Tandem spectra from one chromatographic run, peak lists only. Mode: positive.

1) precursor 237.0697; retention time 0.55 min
84.081 2
84.960 20
102.970 4
120.980 1
190.953 1
191.077 1
208.963 2
209.075 2
217.952 6
218.948 20
218.984 4
219.983 2
234.962 2
237.069 100

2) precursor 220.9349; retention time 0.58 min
62.982 15
82.945 72
86.993 10
90.977 100
91.980 4
110.071 3
159.051 22
160.054 56
177.061 11
178.065 39
179.066 5
202.107 12
202.885 32
203.052 57

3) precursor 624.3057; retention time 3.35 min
70.065 6
120.081 3
199.108 2
214.086 10
229.155 10
271.060 100
272.063 39
273.066 3
295.111 6
332.160 3

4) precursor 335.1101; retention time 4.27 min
189.774 8
236.141 8
260.066 100
296.763 9
335.112 79

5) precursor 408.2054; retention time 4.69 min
229.075 3
241.111 5
259.122 4
269.106 18
287.116 7
292.121 3
297.102 4
309.137 3
331.158 9
349.168 18
367.179 100
368.182 6
385.190 19
408.205 9

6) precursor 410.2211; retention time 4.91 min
229.074 5
247.085 3
251.095 5
269.106 31
287.116 11
292.123 6
333.173 11
351.184 25
369.195 100
370.197 7
374.200 5
387.205 55
388.205 4
410.220 16

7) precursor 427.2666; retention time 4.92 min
69.083 4
120.914 4
232.928 6
261.028 7
267.068 27
285.078 17
286.080 7
427.271 100

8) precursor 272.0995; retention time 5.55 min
123.044 11
137.060 100
138.063 17
147.044 7
161.060 12
162.063 2
163.039 3
243.102 3
272.099 3

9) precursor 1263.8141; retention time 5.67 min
447.242 31
465.252 73
466.256 4
483.263 6
488.268 14
855.528 100
856.532 14

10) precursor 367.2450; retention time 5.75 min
62.891 2
96.993 2
221.844 2
223.783 2
303.126 12
321.135 6
326.137 3
327.077 28
331.187 16
367.245 100

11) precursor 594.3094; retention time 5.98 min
89.110 6
107.990 6
222.906 7
372.338 7
460.306 7
576.302 24
590.889 7
594.310 100

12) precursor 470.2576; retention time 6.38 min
80.948 9
411.221 12
429.232 60
430.235 3
447.242 100
448.246 8
452.243 4
465.253 12
470.258 16

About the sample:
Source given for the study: Mammalia
Acquired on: Q Exactive
Preparation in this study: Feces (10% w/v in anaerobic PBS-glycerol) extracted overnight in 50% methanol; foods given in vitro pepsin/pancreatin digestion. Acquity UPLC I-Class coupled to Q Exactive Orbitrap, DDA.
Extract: 50% methanol
Material: in vitro digested food
Method: LC-MS/MS, Q Exactive, DDA
Study: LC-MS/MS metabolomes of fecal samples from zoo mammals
